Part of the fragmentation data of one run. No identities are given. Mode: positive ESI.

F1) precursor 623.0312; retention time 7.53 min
125.9927/6|204.9784/8|287.9475/9|289.9359/9|331.9586/10|333.9479/7|349.9642/7|351.9580/9|373.9660/8|393.9712/33|395.9655/7|413.9757/14|415.9719/18|455.9781/17|457.9760/7|475.9964/26|477.9877/42|540.0034/98|541.0065/14|558.0123/28|621.4291/7|623.0313/100

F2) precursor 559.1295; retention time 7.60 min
223.0610/4|224.0649/3|225.0465/8|226.0488/3|227.0332/3|228.0411/2|285.0153/2|286.0111/2|287.0015/3|288.0085/1|299.0611/4|300.0669/3|301.0602/5|302.0577/2|304.0003/1|305.0107/2|355.0746/2|356.0739/3|357.0680/5|358.0676/2|373.0939/1|559.1297/100

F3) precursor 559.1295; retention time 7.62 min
184.0744/1|223.0617/4|224.0658/3|225.0469/7|226.0533/2|227.0447/6|283.0490/1|285.0194/2|287.0079/3|288.0082/2|299.0653/4|300.0632/3|301.0597/6|302.0581/1|303.0129/1|304.0259/1|305.0187/2|355.0603/2|357.0672/6|358.0682/3|375.0793/2|559.1287/100

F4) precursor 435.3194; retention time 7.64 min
193.0187/4|201.1641/7|202.1142/4|241.2044/5|394.2651/5|433.2701/8|433.3405/8|435.3217/100

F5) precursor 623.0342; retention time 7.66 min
125.9921/12|248.9835/8|269.9420/8|289.9463/9|331.9503/22|333.9510/10|351.9569/10|393.9714/17|395.9697/8|411.9807/10|413.9705/15|415.9712/21|455.9901/23|475.9952/28|477.9062/8|477.9904/45|540.0069/100|540.9869/9|541.0117/11|558.0203/24|621.4355/21|623.0322/99

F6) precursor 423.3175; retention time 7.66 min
108.0799/64|119.0894/99|131.0904/70|149.1322/100|173.0982/66|173.1418/63|176.1557/82|177.1689/66|189.1631/62|201.1208/97|201.1657/69|203.1557/90|213.1285/75|257.9738/65|271.2123/68|407.2201/65|421.2565/72|421.3043/74

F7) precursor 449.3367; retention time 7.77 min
99.0930/6|105.0321/6|184.0826/6|225.0497/8|449.3304/100

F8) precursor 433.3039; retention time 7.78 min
109.1067/5|161.1439/5|184.0205/5|235.0141/5|433.3068/100

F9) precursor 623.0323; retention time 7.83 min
125.9951/8|184.0748/7|287.9418/10|289.9297/6|291.9413/10|329.9543/6|331.9331/15|333.9462/6|351.9598/8|353.9568/8|393.9741/28|395.9612/6|413.9717/19|415.9716/19|455.9846/30|475.9972/22|477.9923/50|478.9793/7|540.0055/98|541.0080/12|558.0184/45|623.0331/100

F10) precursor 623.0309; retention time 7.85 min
270.9838/5|289.9470/5|290.9271/5|292.9223/9|309.9449/5|311.9590/6|329.9629/5|331.9577/17|351.9540/10|393.9705/20|413.9708/19|415.9703/20|455.9859/22|457.9699/5|475.9933/21|477.9899/45|478.9899/7|540.0068/100|540.9568/5|541.0115/12|558.0199/25|623.0281/77

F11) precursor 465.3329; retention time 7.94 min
140.0375/5|159.1196/9|165.0341/5|174.9942/5|201.1618/6|206.9847/5|208.0772/6|210.1402/5|212.1921/5|215.1793/6|223.0702/6|225.0363/8|226.0349/5|259.1765/5|260.0629/5|299.0562/9|375.2054/5|463.2872/6|463.3174/10|463.3432/11|465.3305/100

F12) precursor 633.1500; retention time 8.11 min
167.0574/1|223.0667/2|224.0649/2|225.0207/1|225.0534/2|226.0461/2|227.0442/2|285.0111/2|286.0072/1|287.0096/3|299.0653/3|300.0682/2|301.0608/4|302.0562/1|305.0190/1|355.0697/3|356.0669/3|357.0678/4|358.0621/1|359.0450/1|361.0231/2|633.1483/100

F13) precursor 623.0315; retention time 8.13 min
204.9711/8|287.9435/6|289.9396/9|290.0079/6|290.9310/6|331.9527/11|351.9544/7|353.9587/8|393.9565/17|413.9786/22|415.9686/15|449.3328/6|455.9930/21|457.9842/8|475.9936/25|477.9897/34|478.9784/7|540.0059/100|540.9943/9|558.0126/31|558.9927/6|623.0322/85

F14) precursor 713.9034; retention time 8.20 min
135.0567/9|178.0510/10|179.0423/15|184.0786/23|196.0518/10|252.2643/15|256.0769/12|262.2401/12|264.2141/13|264.2707/100|265.2648/18|367.1183/10|421.1162/11|422.0981/9|502.5030/16|520.5006/23|521.5019/14|529.1570/15|547.1730/22|548.1808/16|565.1921/21|575.5079/14

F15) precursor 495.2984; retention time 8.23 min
165.0499/4|204.1100/4|220.1134/6|225.0871/4|264.2726/5|268.2983/9|336.3527/8|492.4047/4|493.3486/3|495.3012/100

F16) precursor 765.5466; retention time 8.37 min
95.0841/2|120.9649/5|146.9826/3|164.0066/7|184.0751/57|185.0752/14|186.0803/6|267.2682/3|330.2735/2|341.3003/10|563.4592/2|603.5322/5|604.5316/3|625.5181/8|626.5186/2|627.4428/2|627.5320/13|628.5335/4|629.5536/2|723.4862/5|724.5073/2|765.5497/100

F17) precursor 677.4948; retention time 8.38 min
184.0221/2|184.0754/74|185.0785/7|375.2105/2|677.4969/100

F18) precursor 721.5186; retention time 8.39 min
95.0914/1|104.1026/1|107.0710/1|111.0805/1|124.9954/1|183.9963/1|184.0744/39|185.0787/3|211.0902/1|243.1277/2|264.2668/6|265.2219/1|265.2740/7|266.2656/4|308.2889/1|519.4949/3|537.5057/1|577.5005/4|578.5248/4|579.5145/2|652.4297/1|721.5238/100

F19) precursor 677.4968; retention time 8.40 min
125.0041/2|171.0561/1|184.0751/43|185.0821/4|188.0707/1|675.4843/1|677.4955/100

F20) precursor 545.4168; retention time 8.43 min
111.0362/2|127.0558/2|148.1201/2|171.0650/2|173.0459/1|184.0748/2|199.0984/2|264.2687/2|293.1305/4|321.1495/2|333.1716/2|334.1916/1|383.3286/2|419.2703/5|420.2771/2|471.3893/1|526.2632/1|543.5710/2|545.4130/100

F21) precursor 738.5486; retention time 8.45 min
163.0497/1|184.0747/9|186.0689/1|282.2731/1|299.0685/1|305.2373/1|484.3232/2|544.2812/1|558.3966/1|558.4854/1|559.3302/1|576.4316/1|576.5129/1|577.4963/1|593.2756/1|600.5074/1|601.5276/1|603.5313/1|735.4355/1|735.5910/1|736.5670/1|738.5483/100

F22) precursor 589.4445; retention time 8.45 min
111.0458/1|120.0862/1|127.0403/2|149.1313/1|155.0722/1|171.0603/1|172.0606/1|188.0641/1|193.1585/1|199.0936/1|215.0856/1|216.0889/1|243.1084/1|336.9431/1|337.1373/1|390.1733/1|463.1994/1|463.3089/2|464.3002/1|556.5285/1|587.4791/1|589.4424/100

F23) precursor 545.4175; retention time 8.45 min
123.1068/1|157.0508/1|171.0649/2|199.0975/1|293.1367/3|307.8173/1|319.0667/1|319.1503/1|333.1644/1|375.2179/1|403.2210/1|419.1863/1|419.2456/1|419.2757/1|420.2597/1|420.2997/1|494.0279/1|545.4158/100

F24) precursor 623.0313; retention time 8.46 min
269.9343/9|289.9431/11|290.9324/7|291.9392/7|309.9607/6|331.9466/12|333.9532/8|351.9563/11|353.9425/7|393.9681/29|411.9817/6|413.9796/14|415.9716/12|455.9871/14|457.9841/7|475.9905/23|477.9865/35|478.9814/7|540.0076/100|541.0140/12|558.0183/27|623.0306/82

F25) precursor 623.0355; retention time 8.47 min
185.9501/8|269.9395/9|287.9526/7|289.9380/10|291.9469/7|331.9546/18|351.9584/13|353.9525/7|373.9527/7|391.9734/7|393.9688/36|411.9811/7|413.9731/18|415.9739/13|455.9886/24|475.9934/22|477.9888/33|540.0091/100|541.0103/13|558.0200/42|559.0208/7|623.0335/72

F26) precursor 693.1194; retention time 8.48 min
125.0040/8|140.0728/7|147.1162/4|168.7896/4|184.0760/100|185.0688/10|226.0258/4|249.1114/4|254.2402/4|282.2921/4|406.2343/4|421.3022/4|478.9603/4|621.1937/4|690.4963/4|690.6131/4|691.5070/19|693.1098/87

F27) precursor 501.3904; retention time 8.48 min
122.1104/5|125.1039/4|126.0284/5|145.0814/4|145.1036/4|148.1247/4|158.9599/4|161.1341/6|184.8931/7|201.1501/6|208.0695/10|215.1788/8|217.1624/4|225.1523/5|229.1502/4|249.0991/6|276.1387/4|339.2690/8|433.4281/4|464.2730/7|465.2779/3|501.3898/100

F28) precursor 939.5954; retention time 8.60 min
173.0952/6|184.0709/23|218.1102/6|305.9914/5|306.9651/5|355.2330/5|464.2732/5|471.2418/6|486.2446/6|505.2687/7|522.2819/8|527.2802/7|598.2986/5|747.4182/6|747.4818/5|806.4448/6|806.5685/9|918.5786/5|937.1418/7|937.5955/5|939.5975/100

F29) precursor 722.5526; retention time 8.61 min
184.0374/1|184.0739/10|185.0762/1|203.0578/1|539.5196/1|560.5003/1|561.5140/1|578.5099/1|722.5519/100

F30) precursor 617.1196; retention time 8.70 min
204.9803/5|223.0653/12|225.1155/5|264.2025/5|292.9304/4|299.0662/8|333.2261/6|366.3481/6|395.9610/8|515.3769/5|540.0114/14|551.4819/4|614.5740/6|615.4146/12|617.1187/100

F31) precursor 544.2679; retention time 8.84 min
132.9905/5|264.2327/4|540.5564/4|541.5593/6|542.2329/8|542.3112/4|542.5540/6|544.2684/100

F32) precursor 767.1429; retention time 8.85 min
109.0993/3|120.9714/5|164.0121/15|184.0767/31|223.0606/4|341.3045/10|342.3182/3|524.2405/6|544.2648/4|603.4856/4|603.5350/12|604.5422/5|625.4814/9|625.5229/7|626.5349/4|627.5121/10|628.5438/4|629.4923/7|629.5347/6|723.4895/7|765.5178/3|767.1381/100

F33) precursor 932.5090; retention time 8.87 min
104.1045/4|146.9840/5|164.0063/5|185.0734/5|260.9167/6|294.0051/6|303.9884/7|305.9170/12|305.9789/100|306.9812/15|307.9990/8|630.2776/10|647.5157/4|663.4894/4|766.4964/4|766.5688/13|767.5547/6|788.5010/4|794.5677/5|806.6012/4|850.6696/5|932.5026/18

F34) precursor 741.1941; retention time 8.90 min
149.0482/8|167.0573/47|168.0580/7|225.0444/23|226.0445/6|239.0958/37|240.0949/9|264.2700/24|281.0502/10|285.0100/9|299.0608/100|300.0592/21|301.0612/11|341.0160/5|344.9766/18|355.0709/16|359.0267/54|360.0280/15|361.0265/7|415.0342/16|416.0380/9|603.5356/8

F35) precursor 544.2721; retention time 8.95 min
135.0051/8|210.1856/4|541.5542/13|542.2545/9|544.2667/100

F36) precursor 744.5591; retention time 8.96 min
123.1165/6|167.0590/8|184.0743/75|225.0421/6|239.0863/8|252.2701/15|253.2766/6|264.2697/100|265.2642/25|267.2654/7|282.2690/9|299.0594/27|300.0563/8|301.0613/11|341.2990/6|359.0388/6|534.5187/7|546.5161/9|547.5198/9|603.4338/6|603.5316/60|604.5382/18

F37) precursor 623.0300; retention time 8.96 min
289.9531/10|290.9243/8|331.9520/12|340.3557/10|351.9555/10|352.9485/11|393.9639/22|395.9739/11|413.9789/24|414.9499/8|415.9694/14|455.9478/8|455.9840/29|475.9881/20|477.9328/10|477.9948/39|478.9851/13|539.9152/11|540.0099/100|541.0161/11|558.0199/45|623.0341/90

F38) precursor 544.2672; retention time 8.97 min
135.0060/4|361.3494/5|383.3342/5|540.5157/4|541.5471/8|542.2175/6|542.2448/6|542.4435/4|544.2708/100

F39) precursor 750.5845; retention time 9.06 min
137.0561/2|149.1370/3|155.1539/2|184.0225/2|184.0741/15|185.0803/2|226.9572/3|255.2227/3|374.1193/2|414.3130/2|453.2909/2|467.2674/2|544.2544/3|544.2873/3|571.5142/2|584.4174/2|584.4982/4|585.4901/2|627.5093/2|747.5336/2|748.5551/2|750.5842/100

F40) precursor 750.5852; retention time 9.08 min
133.0937/2|162.0412/3|184.0732/20|185.0866/4|216.9232/2|247.1370/2|253.1990/3|283.2236/2|403.2769/2|501.2603/2|544.2219/4|544.2720/6|584.5123/4|588.5377/2|690.5071/3|750.5894/100

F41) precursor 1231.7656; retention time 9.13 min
259.1654/18|937.5559/12|954.5405/9|993.6327/8|1117.6307/14|1118.6299/21|1119.6062/20|1119.6475/27|1120.6315/14|1156.6901/19|1157.7024/91|1158.7072/78|1159.6951/26|1160.7103/14|1174.7096/15|1175.7101/20|1198.7704/33|1199.7661/20|1200.7672/10|1213.7725/10|1214.7698/9|1231.7532/100

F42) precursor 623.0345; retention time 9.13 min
99.9941/11|247.9320/14|289.9391/16|290.9202/13|331.9502/11|353.9536/10|393.9594/27|395.9706/11|413.9768/18|415.9661/17|455.9700/21|457.9817/15|458.9706/11|475.9935/21|477.9922/66|478.9992/10|540.0036/100|541.0021/11|557.9599/10|558.0214/30|559.0150/9|623.0341/83

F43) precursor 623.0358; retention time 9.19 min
191.9673/12|228.9742/10|233.1922/10|247.9401/10|264.2681/14|266.9340/11|289.9467/16|290.9157/10|331.9532/13|333.9396/16|391.9709/9|393.9691/35|413.9734/12|415.9691/19|455.9780/23|475.9970/28|477.9848/44|539.9957/100|541.0015/15|557.9665/17|558.0324/21|623.0305/66

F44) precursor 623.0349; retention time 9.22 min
168.0117/12|269.9450/8|289.9246/6|291.9381/7|329.9568/8|331.9312/10|333.9462/7|349.9555/9|351.9436/11|351.9693/17|353.9505/10|393.9683/23|413.9644/13|415.9749/16|455.8608/8|455.9857/14|457.9824/13|475.9926/34|477.9787/37|539.8858/14|539.9994/100|558.0196/49

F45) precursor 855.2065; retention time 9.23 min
223.0623/1|225.0444/1|299.0583/1|300.0663/1|301.0641/1|355.0634/2|356.0653/2|357.0696/1|358.0721/1|359.0262/1|360.0265/1|361.0328/1|373.0982/1|673.5093/1|855.2045/100

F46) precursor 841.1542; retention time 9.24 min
184.0754/28|223.0686/4|237.1454/3|282.2800/4|301.0651/3|309.2435/3|335.1388/3|353.1823/4|360.0412/4|382.7791/3|600.5107/5|644.5916/3|680.6125/4|782.5535/9|837.5246/4|838.5137/4|838.6399/9|839.4557/4|839.5259/3|839.5972/4|841.1537/100

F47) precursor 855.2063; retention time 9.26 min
223.0653/1|299.0597/1|300.0593/1|301.0617/1|355.0692/3|356.0686/2|357.0640/1|359.0279/2|360.0317/1|361.0246/1|373.0941/1|431.0795/1|855.2059/100

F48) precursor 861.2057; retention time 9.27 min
856.9925/3|857.0514/6|857.2054/77|857.9253/2|858.0052/3|858.2075/100|859.2039/79|861.1939/14

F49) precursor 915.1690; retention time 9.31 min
146.9809/10|252.2593/7|264.2705/8|406.2483/6|474.9808/6|577.5201/8|599.5109/5|603.5779/6|723.5269/5|773.4366/5|782.4998/5|782.5673/9|915.1731/100

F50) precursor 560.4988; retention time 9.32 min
107.9696/1|139.0409/1|200.9591/1|264.2710/1|542.4392/1|557.4217/1|558.4216/1|558.4607/1|560.5014/100

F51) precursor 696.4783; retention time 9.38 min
226.9140/4|505.3966/4|560.3859/9|560.4952/100|561.5032/41|562.5083/19|576.5295/4|599.5375/4

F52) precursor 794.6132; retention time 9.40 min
146.9799/3|158.9635/3|177.1374/2|181.0543/2|184.0730/4|235.1215/2|250.2052/2|279.2346/2|459.2198/2|531.4151/2|560.5062/6|561.4353/2|561.5120/2|600.5996/2|611.5040/3|612.5131/5|792.5832/4|794.6165/100

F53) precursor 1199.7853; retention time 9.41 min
662.1331/5|676.3553/4|832.5791/7|1199.7848/100

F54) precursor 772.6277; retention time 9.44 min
97.0959/7|184.0738/56|226.9425/7|236.2328/6|252.2699/24|264.2689/100|265.1868/7|265.2753/22|266.2715/5|282.2793/8|561.4116/5|562.5524/7|574.5534/12|575.5638/23|576.5688/5|592.5717/7|592.6064/8|593.5436/7|769.5200/6|769.5939/7|770.5024/6|770.5640/9

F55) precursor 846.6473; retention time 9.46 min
115.0777/5|146.9836/22|175.0389/5|184.0732/5|223.0425/5|230.9475/5|284.8062/5|299.0679/5|355.0677/7|359.0305/4|449.1552/5|544.2485/5|599.4796/7|719.5664/5|723.4373/8|723.4976/8|780.5456/7|782.5428/8|782.5757/11|843.1628/4|843.6498/5|846.6456/100

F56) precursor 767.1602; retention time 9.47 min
135.1301/7|158.9657/17|159.9731/5|164.0022/18|226.9563/13|261.1344/5|274.1595/5|299.0377/5|355.0750/5|415.2152/5|439.2170/5|462.9908/8|560.5033/10|563.4306/5|603.5165/7|625.5045/7|627.5186/5|764.2050/5|765.0353/8|765.1483/100|765.5296/6|767.1624/44

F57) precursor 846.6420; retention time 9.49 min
146.9854/16|161.1234/5|169.0375/5|223.0661/6|233.0469/4|575.4327/4|577.4913/5|597.4977/10|622.8322/4|721.4714/4|723.4589/6|778.6081/9|781.5524/6|782.5510/17|783.5632/6|843.1478/5|846.6420/100

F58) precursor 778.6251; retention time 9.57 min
146.9827/100|158.9673/12|164.9276/11|164.9947/22|184.0722/13|241.0510/10|255.1549/11|263.2411/11|321.3004/12|371.2576/11|478.3123/10|575.5170/22|577.4070/10|577.5117/12|597.4139/20|597.4982/15|599.5019/39|617.5281/10|721.4812/30|723.4826/36|775.5954/15|776.5462/15

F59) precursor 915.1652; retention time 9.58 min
146.9826/12|149.0441/6|158.9711/7|226.9608/10|243.9362/5|300.0630/9|355.0554/8|357.0549/6|372.7519/6|421.0018/5|597.4984/6|599.5079/11|778.6146/21|779.6219/11|780.5341/9|780.6106/8|782.5657/13|832.5924/7|833.6156/6|846.6244/14|847.6620/6|915.1754/100

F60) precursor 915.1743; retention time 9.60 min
146.9803/27|164.9869/9|216.9238/7|225.0472/7|226.9563/13|305.0092/6|322.2277/6|363.2155/5|419.0208/6|463.1662/6|597.5164/6|599.4130/6|599.4857/8|721.4582/7|723.4575/8|778.6296/18|779.6235/11|780.5620/11|782.5743/14|846.6377/15|847.6262/9|915.1688/100

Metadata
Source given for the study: animalia
MS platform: maXis
Preparation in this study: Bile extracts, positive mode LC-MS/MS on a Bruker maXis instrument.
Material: bile
Method: positive mode LC-MS/MS, maXis
Data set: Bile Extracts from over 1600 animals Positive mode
